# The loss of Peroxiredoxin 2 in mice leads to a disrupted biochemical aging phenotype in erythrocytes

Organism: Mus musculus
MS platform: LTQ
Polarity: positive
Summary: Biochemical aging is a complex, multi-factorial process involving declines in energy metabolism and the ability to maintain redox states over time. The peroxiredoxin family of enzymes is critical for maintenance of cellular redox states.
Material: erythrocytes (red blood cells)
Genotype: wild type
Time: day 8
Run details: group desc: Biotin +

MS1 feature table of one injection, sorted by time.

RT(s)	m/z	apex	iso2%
305	736.3	1.2e4	-
305	579.4	1.1e4	-
305	291.2	8.6e4	-
305	424.4	6.3e4	-
305	285.2	5.0e4	-
305	448.3	4.8e4	-
305	294.1	4.2e4	-
305	716.3	2.8e4	-
305	737.9	2.5e4	-
305	788.7	2.5e4	-
305	652.8	1.9e4	-
305	534.7	1.2e4	-
305	719.6	1.2e4	-
305	851.2	8.2e4	-
305	436.0	3.9e4	-
305	586.2	3.8e4	-
305	517.2	3.3e4	-
305	824.4	1.8e4	-
305	742.3	1.7e4	-
305	530.3	1.4e4	-
305	622.2	1.2e4	-
306	830.5	7.7e4	-
306	425.8	7.3e4	-
306	415.2	6.3e4	-
306	852.9	5.2e4	-
306	854.8	4.2e4	-
306	528.3	3.4e4	-
306	563.4	3.1e4	-
306	848.1	2.5e4	-
306	529.3	2.3e4	-
306	515.2	2.1e4	-
306	564.3	2.0e4	-
306	828.3	1.4e4	-
306	491.4	1.3e4	-
306	641.3	1.2e4	-
306	814.3	4.1e4	-
306	558.3	3.1e4	-
306	295.2	2.5e4	-
306	570.4	1.9e4	-
306	754.6	1.6e4	-
